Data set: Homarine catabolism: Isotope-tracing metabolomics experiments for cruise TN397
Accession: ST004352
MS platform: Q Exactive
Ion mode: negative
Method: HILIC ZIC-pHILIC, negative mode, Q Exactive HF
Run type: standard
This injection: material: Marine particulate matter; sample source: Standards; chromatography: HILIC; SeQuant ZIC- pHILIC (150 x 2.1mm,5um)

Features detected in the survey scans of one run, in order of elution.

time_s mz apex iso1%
686 123.0190 6.8e4 -
686 172.9763 5.8e4 -
686 158.0302 5.1e4 -
686 96.9763 3.0e5 -
686 129.0296 4.7e4 -
687 99.9247 7.5e4 -
687 94.0035 5.8e4 -
687 115.0027 5.5e4 -
688 171.0669 2.8e5 -
688 122.0349 2.6e5 -
688 116.0244 1.4e5 -
688 144.0558 1.4e5 -
688 177.0776 1.2e5 -
688 214.0800 1.1e5 -
688 61.0271 1.1e5 -
688 89.0134 1.1e5 -
688 161.0459 9.8e4 -
688 210.0783 8.6e4 -
688 200.0937 7.3e4 -
688 120.0193 6.3e4 -
688 166.0616 6.1e4 -
688 162.0778 5.1e4 -
688 283.6373 4.8e4 -
688 143.0705 4.6e4 -
688 185.0827 4.6e4 -
689 156.0558 5.2e4 -
689 96.0193 4.2e4 -
690 115.0754 4.0e5 -
690 114.9347 8.6e4 -
691 164.0823 6.3e4 -
691 68.0242 5.9e4 -
691 135.0299 4.9e4 -
692 61.0012 4.7e5 -
692 66.0085 3.3e5 -
692 124.0506 2.4e5 -
692 99.0189 2.3e5 -
692 110.0349 2.3e5 -
692 108.0193 2.0e5 -
692 76.0028 9.8e4 -
692 104.0243 8.7e4 -
692 140.0457 7.9e4 -
692 73.0158 6.7e4 -
692 179.0569 5.6e4 -
692 188.0575 4.2e4 -
693 165.0187 1.7e5 -
693 293.0451 9.3e4 -
694 121.0285 2.1e5 -
694 61.0360 9.4e4 -
694 79.9562 8.0e4 -
695 193.9976 1.6e5 -
695 228.0697 5.3e4 -
695 327.9837 5.3e4 -
695 155.0169 5.2e4 -
695 135.9700 4.8e4 -
696 98.0059 2.9e5 14
696 228.0810 2.0e5 -
697 107.0433 3.3e5 -
697 122.0349 3.0e5 -
697 90.0086 2.5e5 -
697 121.0397 1.6e5 -
697 198.0782 1.1e5 -
697 216.0890 1.0e5 -
697 133.0398 8.7e4 -
697 158.0464 8.6e4 -
697 174.0779 6.8e4 -
697 174.0666 5.0e4 -
697 61.0018 3.7e5 -
697 162.0778 4.4e4 -
698 157.0611 1.1e5 -
699 167.0570 4.3e4 -
700 214.0804 1.1e5 -
702 93.0003 4.9e4 -
703 256.2363 5.1e4 -
703 110.0237 4.8e4 -
703 199.1701 4.2e4 -
704 61.0271 1.0e5 -
705 284.2679 4.6e4 -
707 76.9868 1.8e5 -
707 133.0398 6.6e4 -
707 135.0555 6.5e4 -
707 76.0028 6.3e4 -
707 139.0504 4.6e4 -
707 94.9631 4.3e4 -
708 191.9751 4.9e4 -
708 117.0182 1.7e5 -
709 61.0168 1.5e5 -
709 174.9542 4.4e4 -
710 540.0543 1.3e5 -
712 186.0254 7.4e4 -
713 214.0810 8.7e4 -
713 123.0190 5.5e4 -
713 228.0698 4.4e4 -
714 337.9063 4.7e4 -
715 61.0360 8.4e4 -
718 124.0475 4.2e4 -
719 122.0350 3.1e5 -
719 90.0087 2.8e5 -
719 159.0669 2.4e5 -
719 89.0134 9.0e4 -
719 120.0193 7.3e4 -
